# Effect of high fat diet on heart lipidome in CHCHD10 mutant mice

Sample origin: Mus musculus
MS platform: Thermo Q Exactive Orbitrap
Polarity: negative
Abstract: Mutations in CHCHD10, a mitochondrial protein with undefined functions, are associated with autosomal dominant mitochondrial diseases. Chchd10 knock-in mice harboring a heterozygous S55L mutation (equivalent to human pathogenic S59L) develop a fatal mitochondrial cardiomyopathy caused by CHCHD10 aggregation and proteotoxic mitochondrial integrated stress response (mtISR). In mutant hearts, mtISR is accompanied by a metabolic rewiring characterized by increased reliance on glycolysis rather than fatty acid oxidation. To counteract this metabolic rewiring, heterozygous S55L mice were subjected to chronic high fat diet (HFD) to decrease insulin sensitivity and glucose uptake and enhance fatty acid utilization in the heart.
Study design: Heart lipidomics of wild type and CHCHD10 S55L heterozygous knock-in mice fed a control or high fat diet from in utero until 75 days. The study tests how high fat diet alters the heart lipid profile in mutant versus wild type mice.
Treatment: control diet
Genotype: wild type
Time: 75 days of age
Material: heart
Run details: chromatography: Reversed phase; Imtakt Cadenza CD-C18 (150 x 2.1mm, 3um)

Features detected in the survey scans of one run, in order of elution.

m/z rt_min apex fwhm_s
269.2128 4.11 7.7e4 15
390.2408 4.13 1.1e5 10
581.2420 4.25 6.3e4 10
590.2514 4.29 1.2e5 10
610.3171 4.33 1.0e5 9
539.2570 4.37 1.1e5 10
586.3161 4.41 6.6e4 18
677.2477 4.41 6.3e4 8
687.2771 4.43 6.0e5 8
739.2487 4.43 2.6e5 8
704.2686 4.43 1.5e5 10
755.2649 4.43 1.4e5 10
817.2352 4.43 7.3e4 8
807.2363 4.43 5.7e4 10
749.2476 4.45 1.8e5 8
703.2504 4.45 1.3e5 8
1239.5847 4.45 9.5e4 7
719.2140 4.45 7.8e4 8
801.2199 4.45 5.9e4 7
544.2687 4.47 2.5e5 10
239.1655 4.47 7.8e4 7
498.3555 4.47 7.4e4 8
522.2631 4.51 1.4e5 8
379.1565 4.51 1.2e5 22
396.1465 4.53 1.6e5 15
309.1746 4.55 4.0e5 9
663.2770 4.55 6.7e4 9
455.2423 4.55 5.9e4 9
279.1639 4.57 2.8e5 9
215.1654 4.57 6.1e4 9
555.2737 4.59 4.2e5 9
645.3060 4.63 2.0e5 9
512.3003 4.67 1.7e5 9
562.3163 4.76 3.8e5 10
434.2379 4.78 6.1e4 7
531.2739 4.80 1.5e5 9
565.2732 4.80 8.1e4 18
421.2276 4.80 7.1e4 9
481.2577 4.84 1.4e5 17
353.2009 4.86 2.7e5 10
575.2608 4.94 1.1e5 9
563.2568 4.94 8.2e4 10
315.2541 4.94 6.9e4 8
501.3009 4.96 8.6e4 7
295.2276 4.96 7.8e4 7
722.2598 4.96 6.7e4 14
231.0877 4.96 5.7e4 174
748.2660 4.96 5.5e4 13
512.2991 4.98 6.6e5 9
697.3088 4.98 3.0e5 12
810.2769 4.98 2.5e5 13
670.2898 4.98 2.3e5 13
1074.6060 4.98 1.3e5 7
800.2766 4.98 1.3e5 13
700.3446 4.98 1.3e5 13
762.2573 4.98 1.2e5 8
713.3773 4.98 1.1e5 10
827.2563 4.98 1.0e5 9
713.2834 4.98 8.9e4 12
1377.6052 4.98 8.3e4 8
749.2777 4.98 8.1e4 14
894.2367 4.98 7.4e4 13
1331.6098 4.98 6.7e4 7
742.2890 5.00 6.9e5 10
1247.6497 5.00 5.9e5 8
758.2615 5.00 3.3e5 10
764.2811 5.00 2.0e5 12
1264.6338 5.00 1.8e5 7
1169.6345 5.00 1.6e5 9
656.3574 5.00 1.5e5 8
1309.6204 5.00 1.3e5 7
1315.6389 5.00 1.3e5 9
474.2624 5.00 1.3e5 8
1263.6245 5.00 1.1e5 7
914.3729 5.00 9.5e4 10
825.2451 5.00 7.7e4 12
696.2919 5.02 5.5e5 9
748.3057 5.02 5.0e5 13
732.2897 5.02 4.4e5 13
397.2264 5.02 3.9e5 7
1196.6532 5.02 2.9e5 8
1231.6343 5.02 2.8e5 8
656.3214 5.02 2.6e5 7
757.2555 5.02 2.3e5 9
828.2496 5.02 1.6e5 8
691.3403 5.02 1.4e5 10
410.2368 5.02 1.3e5 7
799.2640 5.02 1.2e5 7
699.3630 5.02 1.2e5 9
557.2888 5.02 1.2e5 5
527.3165 5.02 8.4e4 5
913.3890 5.02 7.8e4 7
669.4194 5.02 7.3e4 6
485.0689 5.04 2.9e5 8
233.1546 5.04 1.7e5 17
652.3261 5.04 1.5e5 7
1299.6200 5.04 1.3e5 8
241.1808 5.04 1.0e5 7
591.2883 5.04 8.9e4 8
671.2937 5.04 8.5e4 13
1237.6191 5.04 7.8e4 8
801.2810 5.04 6.5e4 13
1325.5937 5.04 6.4e4 6
762.2818 5.04 6.3e4 12
878.5012 5.04 5.7e4 7
826.2486 5.05 1.2e5 13
271.2280 5.05 1.2e5 18
726.3107 5.05 1.0e5 12
738.2764 5.05 9.0e4 13
253.2171 5.05 8.2e4 9
327.2328 5.05 7.4e4 9
794.2605 5.05 7.2e4 13
460.3282 5.05 7.0e4 15
832.2668 5.05 5.5e4 13
386.2370 5.07 5.7e5 8
645.3044 5.07 2.0e5 9
816.2937 5.07 1.1e5 14
727.2986 5.07 6.3e4 7
1065.9958 5.07 5.8e4 14
441.2526 5.09 2.3e5 8
892.5171 5.09 1.6e5 9
348.2212 5.09 7.8e4 6
878.2634 5.09 7.2e4 14
570.2835 5.11 3.9e5 10
393.1719 5.13 1.6e5 7
410.1620 5.13 1.1e5 6
485.2792 5.15 1.5e5 8
653.3022 5.17 3.6e5 9
718.2891 5.17 1.4e5 12
573.3310 5.17 7.3e4 6
303.2329 5.19 2.0e5 5
722.2235 5.19 1.6e5 20
669.2031 5.19 1.1e5 16
708.2890 5.19 1.1e5 10
1032.5585 5.19 1.0e5 7
1169.5214 5.19 8.8e4 8
622.2549 5.21 7.3e5 10
295.2276 5.21 5.8e5 9
1155.6632 5.21 5.8e5 6
578.3016 5.21 4.5e5 9
654.2365 5.21 4.4e5 17
850.4701 5.21 2.0e5 9
520.2699 5.21 1.5e5 7
652.3262 5.21 1.2e5 7
1165.5832 5.21 1.1e5 6
624.1753 5.21 1.1e5 6
1131.6626 5.23 4.2e5 7
327.2329 5.23 3.7e5 6
1135.5963 5.23 3.4e5 7
640.3015 5.23 3.4e5 9
608.2373 5.23 3.2e5 17
323.1897 5.23 2.5e5 7
640.3256 5.23 2.5e5 7
608.2573 5.23 2.0e5 8
665.2053 5.23 1.9e5 8
672.2083 5.23 1.8e5 9
672.2909 5.23 1.7e5 8
624.2027 5.23 1.7e5 17
1133.5159 5.23 1.6e5 6
1087.5197 5.23 1.6e5 7
523.9609 5.23 1.5e5 9
424.2475 5.23 1.3e5 6
868.5170 5.23 1.2e5 13
1176.5858 5.23 9.7e4 9
605.3212 5.25 6.9e5 10
293.1791 5.25 6.5e5 7
231.9316 5.25 2.4e5 62
1592.8951 5.25 2.0e5 5
1159.5965 5.25 2.0e5 9
469.2572 5.25 1.8e5 6
540.3216 5.25 1.8e5 12
670.2083 5.25 1.6e5 6
625.2301 5.25 1.5e5 14
736.2622 5.25 1.4e5 10
676.2270 5.25 1.4e5 20
711.2116 5.25 1.3e5 7
734.2609 5.25 1.2e5 9
622.1767 5.25 1.2e5 8
660.2531 5.27 3.9e5 20
644.2367 5.27 2.5e5 17
582.2362 5.27 1.6e5 20
580.2999 5.27 1.4e5 8
524.5990 5.27 1.0e5 10
1139.5329 5.27 9.9e4 8
1018.5988 5.27 8.8e4 10
1156.5163 5.27 7.5e4 7
309.1710 5.27 6.5e4 16
486.3434 5.29 3.9e5 13
297.2433 5.29 3.9e5 15
571.2889 5.29 1.7e5 8
724.3058 5.29 1.4e5 21
655.2401 5.29 1.2e5 17
740.1973 5.29 8.7e4 7
1152.5810 5.29 8.0e4 8
319.2276 5.29 7.3e4 6
673.3086 5.29 7.1e4 6
738.1962 5.29 6.6e4 7
241.1809 5.31 2.7e5 8
728.2405 5.31 8.4e4 6
565.2723 5.31 6.1e4 7
606.3021 5.33 1.2e5 6
844.5170 5.33 8.3e4 6
684.2896 5.33 8.3e4 7
279.2327 5.33 7.9e4 7
1128.5845 5.33 6.2e4 10
581.3211 5.34 5.2e5 8
554.3019 5.34 2.7e5 8
616.3025 5.34 2.7e5 8
1107.6629 5.34 1.5e5 8
648.2918 5.34 1.4e5 8
343.2277 5.34 1.4e5 8
694.2889 5.34 1.2e5 7
710.2611 5.34 8.3e4 7
504.3094 5.36 5.2e5 7
533.2879 5.36 3.3e5 8
1111.5974 5.36 2.0e5 8
1083.6627 5.36 1.8e5 6
406.2349 5.36 6.6e4 6
242.1762 5.36 6.2e4 20
556.3253 5.36 6.2e4 7
557.2878 5.38 3.5e5 7
1094.6300 5.38 1.2e5 6
554.3268 5.38 1.1e5 8
666.3170 5.38 8.8e4 5
604.3181 5.38 8.0e4 6
410.1619 5.38 7.5e4 14
872.4522 5.38 6.7e4 14
1179.5868 5.38 6.2e4 8
1127.5731 5.38 5.5e4 9
654.3411 5.40 2.5e5 6
682.3334 5.40 2.0e5 8
661.2565 5.40 1.2e5 20
631.3370 5.40 1.2e5 8
400.2490 5.40 7.9e4 5
647.3202 5.42 3.3e5 7
433.2360 5.42 3.0e5 8
1047.5458 5.42 3.0e5 7
598.2554 5.42 2.6e5 6
584.2373 5.42 1.3e5 8
616.3261 5.42 8.9e4 5
538.2944 5.42 5.9e4 6
648.2093 5.42 5.5e4 7
585.2569 5.44 3.8e5 7
1001.5648 5.44 2.5e5 6
636.2536 5.44 2.2e5 7
630.2362 5.44 1.4e5 7
503.3159 5.44 1.4e5 8
558.2362 5.44 1.2e5 7
1023.5471 5.44 1.2e5 6
698.2243 5.44 8.6e4 6
485.2669 5.44 8.1e4 7
303.2329 5.44 8.1e4 9
1077.5595 5.44 7.9e4 5
1115.5318 5.44 6.8e4 5
518.2503 5.44 6.6e4 6
652.2271 5.44 6.4e4 7
596.3347 5.44 6.2e4 5
367.2158 5.46 1.8e5 8
620.2610 5.46 1.2e5 7
620.2366 5.46 1.0e5 8
653.3019 5.50 3.9e5 8
249.9780 5.50 7.5e4 12
235.9261 5.50 6.9e4 5
267.1966 5.52 2.5e5 8
637.3297 5.52 1.6e5 9
648.2926 5.54 2.4e5 7
995.6113 5.54 1.9e5 6
684.2898 5.54 1.4e5 8
387.2154 5.54 1.2e5 6
591.2878 5.54 1.2e5 9
639.2784 5.54 1.0e5 9
561.2562 5.54 1.0e5 7
716.2805 5.54 9.3e4 8
768.2936 5.54 8.8e4 8
545.2700 5.54 6.3e4 7
752.2763 5.54 6.1e4 8
643.3414 5.54 5.9e4 8
612.2546 5.54 5.5e4 8
554.3022 5.56 4.9e5 8
616.3028 5.56 4.5e5 8
1083.6636 5.56 4.4e5 7
700.3061 5.56 3.6e5 8
1019.6119 5.56 3.1e5 8
694.2891 5.56 2.1e5 8
649.3110 5.56 1.9e5 7
1151.6496 5.56 1.6e5 7
622.2880 5.56 1.4e5 8
594.2821 5.56 1.0e5 5
712.2609 5.56 9.1e4 8
1100.6529 5.56 8.3e4 6
710.2604 5.56 8.1e4 7
838.5602 5.56 7.4e4 5
1087.5974 5.56 7.4e4 12
709.2532 5.56 7.1e4 8
717.2963 5.56 6.8e4 9
844.5175 5.56 6.6e4 7
608.3581 5.56 5.9e4 8
415.2256 5.58 2.4e5 6
484.2765 5.58 1.6e5 6
411.2423 5.58 1.2e5 7
461.2678 5.58 8.5e4 7
546.2863 5.60 1.4e5 8
762.2770 5.60 1.1e5 14
858.5326 5.60 1.1e5 9
830.2644 5.60 7.6e4 7
514.2941 5.60 7.3e4 5
630.3428 5.60 5.8e4 7
519.2666 5.60 5.6e4 6
526.3152 5.62 4.2e5 8
528.2732 5.62 3.9e5 7
567.2876 5.64 4.5e5 9
520.2699 5.64 8.9e4 9
424.1777 5.66 1.4e5 20
362.2372 5.68 6.6e5 7
801.9846 5.68 2.0e5 6
407.1875 5.68 1.9e5 14
658.3344 5.68 1.4e5 8
665.2920 5.68 1.1e5 8
908.5491 5.68 8.0e4 6
766.2967 5.68 7.0e4 7
607.3381 5.68 6.9e4 8
559.3044 5.68 6.2e4 7
623.3201 5.68 6.1e4 9
682.3343 5.69 6.9e5 7
631.3369 5.69 4.0e5 8
604.3184 5.69 1.9e5 8
554.3244 5.69 1.8e5 7
750.3218 5.69 1.8e5 8
666.3195 5.69 1.7e5 8
744.3052 5.69 1.1e5 7
698.3079 5.69 1.1e5 6
699.3256 5.69 9.0e4 8
784.9942 5.69 8.7e4 6
672.3061 5.69 7.1e4 6
1183.6945 5.69 6.3e4 5
606.3173 5.69 6.1e4 8
734.3076 5.69 6.0e4 7
544.2659 5.71 4.6e5 8
577.2762 5.71 2.5e5 8
561.2567 5.71 1.5e5 8
1045.6265 5.71 1.4e5 6
594.2657 5.71 1.3e5 8
612.2535 5.71 1.2e5 8
1078.6381 5.71 8.5e4 7
645.2639 5.71 7.9e4 7
629.2461 5.71 7.2e4 8
606.2370 5.71 7.0e4 8
560.2396 5.71 6.3e4 8
534.2368 5.71 5.7e4 7
640.3623 5.73 4.0e5 8
337.2056 5.73 3.5e5 7
529.3318 5.73 1.9e5 7
574.2558 5.73 7.1e4 11
1008.5582 5.73 6.0e4 7
307.1950 5.75 2.7e5 6
643.3195 5.75 1.8e5 11
1052.6218 5.75 1.2e5 7
522.2836 5.75 1.0e5 11
993.5688 5.75 9.6e4 5
960.5587 5.75 8.0e4 6
554.2866 5.75 7.5e4 6
504.2738 5.75 6.1e4 7
541.2319 5.77 1.3e5 7
581.2510 5.77 9.4e4 8
687.2355 5.77 9.3e4 7
982.5414 5.77 8.1e4 7
593.3037 5.79 4.5e5 11
568.2505 5.79 4.2e5 7
619.2481 5.79 2.8e5 8
967.5535 5.79 2.7e5 6
603.2327 5.79 1.7e5 7
989.5365 5.79 1.7e5 5
613.2315 5.79 1.6e5 7
567.2326 5.79 1.2e5 7
250.1449 5.79 9.8e4 14
681.2186 5.79 8.9e4 7
582.1896 5.79 8.2e4 8
279.2329 5.79 7.6e4 8
635.2215 5.79 7.2e4 7
552.3309 5.81 3.4e5 9
438.2624 5.81 5.8e4 8
388.2529 5.83 5.9e5 7
592.3279 5.83 1.3e5 9
473.2303 5.83 5.6e4 6
502.2947 5.85 3.2e5 7
255.2330 5.85 1.7e5 9
1010.5734 5.85 1.0e5 6
1032.5567 5.85 9.6e4 6
671.2190 5.85 6.3e4 11
434.2680 5.85 5.6e4 8
410.1620 5.85 5.5e4 27
611.2726 5.87 3.0e5 8
243.1965 5.87 2.2e5 7
662.2701 5.87 2.2e5 8
624.2711 5.87 1.5e5 8
584.2536 5.87 1.3e5 7
1053.5944 5.87 1.2e5 6
646.2531 5.87 1.2e5 7
610.2559 5.87 1.1e5 8
444.3334 5.87 9.4e4 7
